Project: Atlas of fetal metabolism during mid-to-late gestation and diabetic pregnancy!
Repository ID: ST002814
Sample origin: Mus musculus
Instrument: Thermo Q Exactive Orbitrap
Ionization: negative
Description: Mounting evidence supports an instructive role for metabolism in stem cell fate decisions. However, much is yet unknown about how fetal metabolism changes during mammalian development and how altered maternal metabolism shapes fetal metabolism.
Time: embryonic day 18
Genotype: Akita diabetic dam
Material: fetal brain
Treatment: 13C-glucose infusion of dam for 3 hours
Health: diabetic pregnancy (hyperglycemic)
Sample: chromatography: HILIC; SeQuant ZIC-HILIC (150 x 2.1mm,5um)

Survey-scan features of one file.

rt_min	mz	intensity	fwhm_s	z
11.09	205.050	1.8e4	31	-
11.09	364.984	1.4e4	56	-
11.09	271.022	1.3e4	14	-
11.14	136.961	4.1e4	168	-
11.14	432.125	3.5e4	17	-
11.14	432.970	1.6e4	17	-
11.14	368.999	1.4e4	28	-
11.20	304.061	1.3e5	18	-
11.20	422.087	8.2e4	21	1
11.20	370.020	3.8e4	25	-
11.20	136.948	3.6e4	130	-
11.20	152.926	3.4e4	100	-
11.20	196.928	3.3e4	80	-
11.20	236.921	1.5e4	60	-
11.26	182.956	7.5e4	90	-
11.26	158.943	7.5e4	77	-
11.26	118.950	7.5e4	181	-
11.26	248.023	5.3e4	28	1
11.26	286.013	2.3e4	94	-
11.26	204.033	1.7e4	28	-
11.26	328.058	1.6e4	136	-
11.32	176.941	4.0e4	69	-
11.32	192.919	3.7e4	73	-
11.32	320.978	3.1e4	18	-
11.32	116.982	2.0e4	28	-
11.32	187.119	1.8e4	28	-
11.37	159.113	4.8e4	25	-
11.37	411.089	3.2e4	59	-
11.37	258.891	1.8e4	70	-
11.37	386.033	1.5e4	18	-
11.37	279.073	1.3e4	17	-
11.37	199.105	1.3e4	14	-
11.44	302.051	6.7e4	21	-
11.44	168.990	5.6e4	28	-
11.44	318.848	3.8e4	25	-
11.44	316.847	2.8e4	28	-
11.44	160.891	2.6e4	24	-
11.44	95.004	2.3e4	25	-
11.44	382.952	2.0e4	28	-
11.44	156.894	1.9e4	28	-
11.44	317.848	1.8e4	21	-
11.44	161.893	1.6e4	21	-
11.44	174.917	1.6e4	94	-
11.44	164.894	1.5e4	24	-
11.44	436.965	1.4e4	42	-
11.44	117.039	1.3e4	97	-
11.49	240.870	2.0e5	24	-
11.49	238.870	1.4e5	24	-
11.49	237.871	1.2e5	28	-
11.49	234.872	1.1e5	24	-
11.49	94.992	8.5e4	48	-
11.49	242.872	7.5e4	21	-
11.49	239.871	7.5e4	28	-
11.49	236.870	7.3e4	28	-
11.49	162.892	4.0e4	21	-
11.49	601.009	3.9e4	21	-
11.49	159.893	2.5e4	24	-
11.49	315.848	2.4e4	28	-
11.49	312.849	2.1e4	28	-
11.49	314.847	1.7e4	21	-
11.49	158.892	1.6e4	21	-
11.49	622.991	1.4e4	18	-
11.49	320.850	1.4e4	18	-
11.49	76.990	1.3e4	80	-
11.55	173.008	2.1e5	18	-
11.55	237.007	3.4e4	18	-
11.61	543.950	1.6e5	28	1
11.61	497.065	5.5e4	21	-
11.61	94.969	2.5e4	70	-
11.61	202.942	2.2e4	55	-
11.61	268.071	1.8e4	77	-
11.61	156.004	1.2e4	14	-
11.67	156.942	1.2e5	77	-
11.67	182.935	9.6e4	70	-
11.67	271.473	7.1e4	28	2
11.67	228.931	4.3e4	56	-
11.67	565.931	2.5e4	28	1
11.67	194.939	2.4e4	69	-
11.67	310.902	2.0e4	49	-
11.67	229.953	1.9e4	72	-
11.67	559.929	1.8e4	21	-
11.67	312.011	1.4e4	49	-
11.67	158.975	1.4e4	66	-
11.67	264.908	1.4e4	59	-
11.67	184.937	1.3e4	59	-
11.67	641.927	1.3e4	18	-
11.67	132.983	1.3e4	63	-
11.73	182.897	9.9e4	57	-
11.73	222.914	5.7e4	69	-
11.73	250.947	5.3e4	73	-
11.73	180.957	4.9e4	56	-
11.73	204.912	4.6e4	66	-
11.73	184.893	3.3e4	67	-
11.73	254.919	3.2e4	59	-
11.73	134.972	2.7e4	69	-
11.73	314.886	2.2e4	56	-
11.73	148.961	2.0e4	69	-
11.73	290.029	1.8e4	56	-
11.73	244.905	1.7e4	59	-
11.73	294.904	1.4e4	63	-
11.73	214.939	1.3e4	73	-
11.73	280.904	1.2e4	46	-
11.73	165.942	1.2e4	53	-
11.78	122.966	1.6e5	86	-
11.78	188.938	9.8e4	70	-
11.78	140.964	9.1e4	73	1
11.78	140.977	5.9e4	73	-
11.78	235.953	5.6e4	49	-
11.78	328.925	5.4e4	63	1
11.78	250.036	5.3e4	86	-
11.78	224.915	4.3e4	73	-
11.78	206.949	3.4e4	73	-
11.78	184.987	3.3e4	31	-
11.78	138.940	3.2e4	90	-
11.78	246.929	2.9e4	49	-
11.78	208.934	2.1e4	69	-
11.78	272.018	1.6e4	63	-
11.78	194.951	1.6e4	56	-
11.78	485.198	1.6e4	24	-
11.78	313.931	1.4e4	42	-
11.78	172.916	1.4e4	53	-
11.78	307.995	1.4e4	49	-
11.78	320.895	1.3e4	49	-
11.85	272.883	1.2e5	41	-
11.85	323.145	1.1e5	27	1
11.85	166.956	4.6e4	103	-
11.85	298.913	3.3e4	73	-
11.85	273.883	3.0e4	37	-
11.85	290.893	2.3e4	34	-
11.85	345.127	2.0e4	24	-
11.85	233.924	1.9e4	66	-
11.85	350.860	1.6e4	45	-
11.85	153.066	1.6e4	30	-
11.90	154.946	1.3e5	65	-
11.90	232.924	1.1e5	69	-
11.90	173.957	1.1e5	69	1
11.90	182.991	9.9e4	24	-
11.90	184.967	8.3e4	120	-
11.90	174.954	7.7e4	65	-
11.90	206.046	6.4e4	96	-
11.90	182.930	3.9e4	87	-
11.90	184.989	2.9e4	45	-
11.90	155.946	1.4e4	59	-
11.90	274.880	1.3e4	34	-
11.90	116.941	1.3e4	17	-
11.96	182.937	1.1e5	17	-
11.96	309.053	3.4e4	20	-
11.96	265.045	3.0e4	23	-
11.96	351.009	2.6e4	20	-
11.96	343.063	2.6e4	65	-
11.96	357.026	2.4e4	20	-
11.96	327.031	1.7e4	13	-
11.96	305.037	1.6e4	17	-
11.96	321.014	1.5e4	13	-
12.02	145.078	1.3e5	13	-
12.02	291.055	8.1e4	20	-
12.02	182.987	7.6e4	17	-
12.02	145.116	7.4e4	20	-
12.02	285.038	6.8e4	26	-
12.02	306.167	6.5e4	23	-
12.02	243.081	5.8e4	26	-
12.02	397.040	5.3e4	20	-
12.02	287.039	5.3e4	23	-
12.02	192.911	4.7e4	41	-
12.02	276.931	3.4e4	86	-
12.02	244.166	3.4e4	26	-
12.02	269.061	2.8e4	26	-
12.02	690.058	2.8e4	20	-
12.02	212.088	2.7e4	26	-
12.02	281.022	2.2e4	23	-
12.02	143.914	1.7e4	101	-
12.02	307.028	1.6e4	20	-
12.02	201.087	1.3e4	20	-
12.02	197.957	1.2e4	103	-
12.07	145.050	1.6e5	16	-
12.07	203.088	1.6e5	26	1
12.07	219.066	1.5e5	26	-
12.07	170.996	1.3e5	82	-
12.07	154.061	1.2e5	20	-
12.07	251.062	1.1e5	20	-
12.07	145.091	1.1e5	13	-
12.07	241.086	9.8e4	20	-
12.07	433.144	8.9e4	16	-
12.07	269.073	8.0e4	23	-
12.07	356.186	6.2e4	20	-
12.07	419.149	6.2e4	16	-
12.07	321.059	5.8e4	13	-
12.07	413.131	5.3e4	20	-
12.07	334.141	5.2e4	20	-
12.07	145.145	5.0e4	10	-
12.07	397.167	4.5e4	16	-
12.07	145.121	3.6e4	16	-
12.07	281.031	3.4e4	20	-
12.07	340.183	3.1e4	16	-
12.07	245.054	3.1e4	20	-
12.07	145.072	3.0e4	16	-
12.07	427.127	2.9e4	16	-
12.07	118.926	2.9e4	40	-
12.07	195.050	2.7e4	26	-
12.07	145.087	2.6e4	13	-
12.07	455.126	2.6e4	17	-
12.07	453.125	2.6e4	20	-
12.07	385.016	2.5e4	17	-
12.07	94.954	2.4e4	56	-
12.07	184.952	2.2e4	66	-
12.07	165.063	2.1e4	16	-
12.07	308.099	2.1e4	13	-
12.07	437.147	2.0e4	13	-
12.07	170.081	1.9e4	270	-
12.07	143.081	1.8e4	16	-
12.07	325.161	1.7e4	13	-
12.07	435.123	1.7e4	13	-
12.07	252.081	1.6e4	17	-
12.07	379.042	1.5e4	20	-
12.07	303.012	1.5e4	17	-
12.07	433.131	1.5e4	13	-
12.07	459.142	1.5e4	13	-
12.07	164.034	1.3e4	27	-
12.07	116.894	1.3e4	34	-
12.07	190.035	1.2e4	20	-
12.12	229.080	2.1e5	23	1
12.12	331.183	1.8e5	16	1
12.12	117.927	1.2e5	37	-
12.12	353.178	1.1e5	16	-
12.12	291.204	1.1e5	16	-
12.12	146.094	1.0e5	16	-
12.12	347.161	9.7e4	16	-
12.12	118.050	9.0e4	26	-
12.12	115.919	8.5e4	23	-
12.12	245.023	6.9e4	16	-
12.12	371.176	6.7e4	20	1
12.12	243.075	6.0e4	20	-
12.12	223.087	5.0e4	26	-
12.12	114.933	5.0e4	33	-
12.12	351.183	4.9e4	20	-
12.12	411.150	4.9e4	16	-
12.12	459.278	4.7e4	16	-
12.12	293.176	4.6e4	36	-
12.12	481.272	3.7e4	13	-
12.12	267.036	3.7e4	23	-
12.12	329.159	3.3e4	16	-
12.12	515.248	3.1e4	16	-
12.12	345.059	3.0e4	20	-
12.12	479.277	2.8e4	13	-
12.12	199.069	2.6e4	23	-
12.12	381.203	2.5e4	27	-
12.12	201.033	2.4e4	16	-
12.12	417.154	2.2e4	13	-
12.12	301.065	2.0e4	23	-
12.12	188.092	2.0e4	36	-
12.12	579.237	1.9e4	13	-
12.12	201.064	1.9e4	13	-
12.12	427.008	1.8e4	13	-
12.12	285.016	1.5e4	13	-
12.12	327.049	1.4e4	13	-
12.12	99.924	1.3e4	27	-
12.18	195.905	1.5e5	37	1
12.18	406.902	7.1e4	19	-
12.18	457.019	3.8e4	23	-
12.18	196.902	3.6e4	37	-
12.18	336.898	3.5e4	72	-
12.18	238.108	3.2e4	86	-
12.18	532.114	3.2e4	13	-
12.18	100.932	2.2e4	16	-
12.18	139.006	2.1e4	79	-
12.18	156.066	1.9e4	340	-
12.18	278.920	1.4e4	133	-
12.23	462.003	6.7e4	16	-
12.23	510.131	6.0e4	13	-
12.23	526.095	5.8e4	16	-
12.23	510.116	5.4e4	16	1
12.23	461.989	4.1e4	26	-
12.23	304.067	3.6e4	13	-
12.28	364.026	2.3e5	32	1
12.28	440.021	1.5e5	26	-
12.28	358.018	1.2e5	29	1
12.28	488.136	1.1e5	19	1
12.28	320.119	8.0e4	19	-
12.28	490.124	7.3e4	19	-
12.28	504.114	6.8e4	19	-
12.28	182.988	5.0e4	16	-
12.28	707.076	4.9e4	19	-
12.28	553.132	4.5e4	26	-
12.28	380.000	3.9e4	29	-
12.28	209.008	3.6e4	16	-
12.28	523.994	2.3e4	26	-
12.28	446.017	2.1e4	26	-
12.28	117.054	1.8e4	417	-
12.28	86.023	1.8e4	63	-
12.28	152.070	1.7e4	29	-
12.28	557.977	1.6e4	29	-
12.28	88.003	1.3e4	391	-
12.28	190.949	1.3e4	35	-
12.34	685.097	1.9e5	22	1
12.34	320.000	1.7e5	19	-
12.34	679.081	1.3e5	19	1
12.34	196.060	1.0e5	19	-
12.34	531.149	9.7e4	26	-
12.34	320.019	8.8e4	19	-
12.34	701.063	7.6e4	19	-
12.34	320.093	7.1e4	19	-
12.34	320.109	7.0e4	19	-
12.34	320.129	6.3e4	19	-
12.34	162.957	5.4e4	817	-
12.34	761.090	4.6e4	19	-
12.34	73.680	4.5e4	16	-
12.34	852.218	4.2e4	19	-
12.34	301.994	3.2e4	19	-
12.34	501.016	3.0e4	19	-
12.34	75.513	2.7e4	16	-
12.34	478.005	2.7e4	13	-
12.34	783.069	2.5e4	19	-
12.34	521.547	2.4e4	13	-
12.34	687.071	2.3e4	23	-
12.34	346.058	2.3e4	23	-
12.34	325.079	2.2e4	16	-
12.34	294.993	1.7e4	26	-
12.34	73.792	1.6e4	13	-
12.34	138.033	1.6e4	16	-
12.34	160.024	1.5e4	176	-
12.34	191.089	1.4e4	23	-
12.34	532.538	1.4e4	19	-
12.34	100.039	1.3e4	335	-
12.39	146.045	2.4e5	19	-
12.39	984.181	1.6e5	16	1
12.39	172.060	1.5e5	19	-
12.39	502.012	1.4e5	23	1
12.39	137.531	1.4e5	19	-
12.39	80.016	1.4e5	19	-
12.39	71.238	1.3e5	13	-
12.39	284.041	9.8e4	19	-
12.39	115.002	7.5e4	409	-
12.39	173.008	7.3e4	26	-
12.39	398.039	7.2e4	19	-
12.39	182.955	6.9e4	193	-
12.39	423.039	6.5e4	23	-
12.39	150.521	6.3e4	19	-
12.39	362.030	5.7e4	23	-
12.39	665.090	5.6e4	16	-
12.39	129.028	3.8e4	19	-
12.39	107.521	3.4e4	13	-
12.39	71.237	3.3e4	16	-
12.39	362.018	3.2e4	16	-
12.39	417.992	3.2e4	13	-
12.39	874.200	3.0e4	19	-
12.39	213.063	2.9e4	13	-
12.39	71.349	2.7e4	13	-
12.39	129.516	2.3e4	16	-
12.39	249.149	2.2e4	175	-
12.39	205.159	1.9e4	212	-
12.39	328.047	1.7e4	13	-
12.39	107.049	1.6e4	76	-
12.39	158.126	1.6e4	410	-
12.39	73.679	1.4e4	16	-
12.39	441.983	1.4e4	19	-
12.39	104.999	1.4e4	85	-
12.39	143.011	1.3e4	377	-
12.39	80.266	1.2e4	16	-
12.44	319.905	2.1e5	13	-
12.44	320.123	1.7e5	16	1
12.44	342.032	1.3e5	26	1
12.44	358.008	1.0e5	29	1
12.44	380.028	9.4e4	16	-
12.44	320.006	8.4e4	19	-
12.44	440.008	7.2e4	29	-
12.44	319.994	6.9e4	13	-
12.44	319.985	5.9e4	23	-
12.44	320.014	4.9e4	16	-
12.44	535.995	3.2e4	23	-
12.44	302.106	3.2e4	19	-
12.44	579.989	2.2e4	16	-
12.44	281.248	1.6e4	53	-
12.44	360.042	1.5e4	26	-
12.49	815.243	1.2e5	13	1
12.49	837.224	5.8e4	16	1
12.49	364.013	5.1e4	29	1
12.49	379.989	2.8e4	29	-
12.49	859.206	2.7e4	13	-
12.49	182.980	2.6e4	57	-
12.49	182.944	2.6e4	36	-
12.49	129.999	1.7e4	437	-
12.55	592.150	5.1e4	17	-
12.55	386.008	3.6e4	36	-
12.55	614.133	2.4e4	13	-
12.55	254.249	1.2e4	222	-
12.61	516.156	1.7e5	20	1
12.61	668.285	9.1e4	17	1
12.61	538.139	7.6e4	20	-
12.61	690.268	6.5e4	17	-
12.61	156.077	4.2e4	27	-
12.61	341.191	3.0e4	20	-
12.61	712.248	2.9e4	13	-
12.61	705.260	1.9e4	13	-
12.61	126.055	1.2e4	165	-
12.66	347.215	1.9e5	20	1
12.66	272.883	1.0e5	58	-
12.66	182.939	5.6e4	20	-
12.66	445.192	2.9e4	20	-
12.66	196.902	2.6e4	58	-
12.66	251.094	2.6e4	24	-
